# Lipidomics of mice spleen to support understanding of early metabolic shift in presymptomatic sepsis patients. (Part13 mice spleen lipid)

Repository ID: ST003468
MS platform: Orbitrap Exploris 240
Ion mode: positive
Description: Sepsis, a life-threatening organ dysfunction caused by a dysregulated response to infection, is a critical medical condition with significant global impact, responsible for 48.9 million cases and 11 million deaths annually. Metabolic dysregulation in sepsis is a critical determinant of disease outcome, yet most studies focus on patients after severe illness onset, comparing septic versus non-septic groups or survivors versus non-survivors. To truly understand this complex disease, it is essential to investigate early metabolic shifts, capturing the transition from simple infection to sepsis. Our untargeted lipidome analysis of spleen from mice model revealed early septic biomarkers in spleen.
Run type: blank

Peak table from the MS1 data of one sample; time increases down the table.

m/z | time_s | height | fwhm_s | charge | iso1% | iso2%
598.885 | 37 | 2.3e5 | 5 | - | - | -
437.268 | 37 | 1.5e5 | 5 | - | - | -
301.142 | 37 | 1.5e5 | 3 | - | - | -
383.264 | 37 | 7.1e5 | 4 | - | - | -
358.259 | 37 | 6.1e5 | 3 | 1 | 37 | -
655.398 | 37 | 5.9e5 | 3 | 2 | 80 | -
398.769 | 37 | 5.0e5 | 2 | 2 | 45 | -
796.531 | 37 | 4.9e5 | 2 | 1 | 28 | -
605.390 | 37 | 1.9e5 | 4 | - | - | -
570.458 | 37 | 1.8e5 | 7 | - | - | -
699.405 | 37 | 1.7e5 | 3 | - | - | -
228.232 | 37 | 1.7e5 | 5 | - | - | -
645.937 | 37 | 1.6e5 | 6 | - | - | -
389.588 | 38 | 9.3e5 | 2 | - | - | -
1165.746 | 38 | 6.4e5 | 2 | 1 | 64 | -
273.167 | 38 | 5.4e5 | 5 | - | - | -
239.089 | 38 | 4.4e5 | 5 | - | - | -
561.364 | 38 | 4.2e5 | 3 | 2 | 95 | -
796.988 | 38 | 2.4e5 | 3 | 2 | 81 | -
222.147 | 38 | 2.2e5 | 5 | - | - | -
531.660 | 38 | 2.0e5 | 4 | 3 | 89 | -
493.650 | 38 | 1.8e5 | 5 | - | - | -
760.463 | 38 | 1.7e5 | 6 | 1 | 44 | -
255.944 | 38 | 1.7e5 | 7 | - | - | -
227.176 | 38 | 1.7e5 | 6 | - | - | -
389.397 | 38 | 1.6e5 | 7 | - | - | -
334.730 | 38 | 1.5e5 | 5 | - | - | -
309.227 | 39 | 1.7e6 | 5 | 1 | 14 | -
226.180 | 39 | 7.9e5 | 5 | 1 | 18 | -
445.636 | 39 | 7.2e5 | 7 | - | - | -
251.186 | 39 | 4.9e5 | 5 | - | - | -
331.209 | 39 | 4.4e5 | 5 | - | - | -
365.291 | 39 | 3.0e5 | 5 | - | - | -
257.222 | 39 | 2.3e5 | 5 | - | - | -
570.825 | 39 | 2.1e5 | 3 | - | - | -
240.196 | 39 | 1.9e5 | 5 | - | - | -
446.305 | 39 | 1.9e5 | 5 | - | - | -
218.110 | 39 | 1.8e5 | 6 | - | - | -
641.437 | 39 | 1.7e5 | 5 | - | - | -
463.130 | 39 | 1.7e5 | 5 | - | - | -
